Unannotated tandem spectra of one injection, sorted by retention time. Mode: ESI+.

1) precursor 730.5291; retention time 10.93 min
195.052 43
211.158 33
225.084 38
235.045 29
235.170 33
235.241 32
239.237 29
247.202 44
248.204 29
254.071 86
255.172 40
257.227 46
268.097 53
272.111 34
299.263 61
301.214 29
311.153 29
316.230 31
376.314 66
384.209 30
399.344 38
431.136 33
432.138 34
484.296 42
507.294 35
543.291 33
551.518 100
552.495 51
561.441 54
565.346 79
566.368 41
591.369 54
592.357 41
669.423 34
670.401 58
672.611 34

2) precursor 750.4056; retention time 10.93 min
222.228 2
253.129 2
259.237 3
263.096 3
287.232 2
317.147 2
359.275 2
378.160 2
389.256 3
408.308 4
429.295 2
525.190 2
537.478 3
577.524 4
578.523 5
623.470 20
624.465 6
693.355 3
709.381 100
709.542 2
710.380 42
710.453 2
711.381 49
712.393 9
735.537 2
747.452 2
748.674 3

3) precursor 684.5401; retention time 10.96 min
179.037 10
193.049 14
195.069 24
197.083 12
221.044 55
223.056 13
231.097 8
239.056 75
240.065 16
241.072 51
257.066 22
296.133 8
327.073 21
354.101 12
383.259 10
431.136 17
439.199 17
440.217 14
453.214 24
465.220 20
479.233 9
523.469 100
524.475 11
543.268 29
545.456 52
546.454 26
557.288 21
565.344 58
566.355 21
567.352 10
591.365 35
592.372 9
643.428 14
669.405 97
670.407 15
671.421 12

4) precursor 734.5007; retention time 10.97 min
171.084 2
184.004 13
184.074 3
187.156 2
211.167 2
233.193 2
237.220 3
248.207 2
270.201 3
302.256 2
331.266 3
358.066 2
366.279 2
413.273 2
447.140 2
453.147 2
466.259 3
467.257 2
492.276 4
498.478 2
508.276 2
523.476 3
560.968 2
563.451 2
577.564 2
605.451 2
612.497 2
620.472 2
677.385 2
689.369 2
692.485 2
695.504 2
717.574 2
730.624 2
732.462 7
734.501 100

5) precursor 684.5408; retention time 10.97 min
194.052 6
195.072 10
197.079 10
221.043 25
222.050 10
223.061 34
239.055 50
241.071 100
242.073 11
257.066 8
259.082 5
297.135 5
311.260 6
312.288 6
315.160 5
327.091 7
392.227 5
401.204 11
431.140 5
439.208 12
453.221 10
465.211 6
479.238 12
523.472 52
524.481 11
543.256 5
545.446 22
546.458 17
557.284 11
565.348 26
566.353 7
591.363 21
643.436 16
644.445 7
669.409 54
670.420 22

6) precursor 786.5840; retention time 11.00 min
183.118 3
188.064 3
190.095 2
197.088 3
215.165 2
218.108 2
218.151 3
235.097 3
235.182 2
237.009 3
244.133 3
247.159 3
249.949 2
259.149 2
279.084 5
281.109 3
287.997 2
290.151 3
297.102 2
310.160 2
317.185 2
336.140 7
393.230 3
406.270 3
475.291 3
525.309 3
604.463 2
622.353 3
674.463 8
704.499 3
731.474 2
771.104 3
783.697 3
784.572 18
785.031 3
786.584 100

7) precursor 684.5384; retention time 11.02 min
179.030 6
189.162 6
195.065 25
197.082 28
213.077 7
221.044 92
223.060 64
239.057 38
241.073 100
242.077 19
246.042 6
297.132 15
313.126 12
351.181 7
353.089 7
379.339 7
419.215 14
431.140 7
439.207 9
453.217 14
465.227 9
479.232 18
523.471 57
524.476 14
543.274 8
545.456 41
546.456 10
551.327 9
565.344 22
566.349 12
591.364 20
643.429 24
644.435 8
669.421 17
670.404 15
684.534 8

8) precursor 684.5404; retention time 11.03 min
179.034 18
195.067 39
197.082 19
197.105 9
218.975 8
221.045 100
223.061 45
226.162 11
239.055 64
240.056 22
241.071 93
242.076 13
251.131 7
295.115 22
297.133 15
299.253 8
401.212 11
427.178 8
431.150 9
454.217 10
479.234 29
523.469 54
524.475 57
531.466 8
545.451 51
546.453 14
547.475 13
557.284 21
563.464 15
565.354 26
566.343 18
591.359 8
592.361 13
643.435 28
669.408 28
670.417 11

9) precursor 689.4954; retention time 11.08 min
173.096 3
202.180 2
219.153 4
224.069 3
240.064 3
241.069 8
242.073 3
270.127 3
283.108 3
297.135 4
311.260 4
352.377 3
453.224 2
457.365 3
465.254 9
471.349 3
523.472 32
524.476 13
535.477 5
545.459 17
545.553 3
546.459 11
566.340 3
575.505 3
577.367 23
578.373 7
579.388 8
591.355 3
643.426 4
644.431 3
669.402 3
671.414 2
686.460 6
687.471 4
687.580 3
689.498 100

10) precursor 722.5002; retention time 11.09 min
184.004 23
185.003 3
191.140 4
215.043 6
224.036 3
239.243 2
244.067 3
264.242 4
271.107 4
309.097 4
402.210 4
413.211 4
447.282 3
466.263 6
467.297 4
521.309 2
525.470 3
527.307 3
546.307 3
549.511 3
578.518 3
583.343 3
593.467 3
594.443 4
599.488 3
610.508 3
619.383 2
634.480 4
635.494 4
701.462 3
707.481 4
719.454 4
719.568 7
720.470 9
720.609 5
722.500 100

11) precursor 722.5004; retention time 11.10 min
184.005 18
185.013 3
185.998 1
191.144 1
195.103 1
202.052 3
208.992 1
215.046 3
224.034 2
233.112 1
259.038 1
265.119 1
271.104 1
305.241 1
320.262 1
383.161 1
466.260 5
467.263 2
480.285 3
481.275 2
498.290 2
551.312 1
583.358 4
583.475 1
584.349 2
593.467 4
594.471 2
634.487 2
635.500 2
643.561 1
680.489 3
681.497 2
719.489 3
720.386 1
720.447 2
722.498 100

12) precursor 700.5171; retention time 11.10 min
199.154 9
202.054 57
215.046 28
237.217 8
251.185 8
255.222 7
279.199 8
299.068 8
307.210 8
309.278 7
313.274 10
325.209 15
355.067 11
359.021 7
365.153 7
383.165 7
431.143 22
432.224 7
453.224 14
479.237 17
480.235 13
535.463 29
536.471 27
557.283 63
557.455 31
558.285 10
558.454 16
559.294 8
579.366 48
580.366 15
605.375 33
606.378 17
655.441 12
683.428 100
684.424 66
685.426 25

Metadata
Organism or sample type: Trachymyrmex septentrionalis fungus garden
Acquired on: maXis
Extract: dichloromethane/methanol
Material: fungus garden
Method: C18 reversed phase, ESI, maXis Q-TOF
Title: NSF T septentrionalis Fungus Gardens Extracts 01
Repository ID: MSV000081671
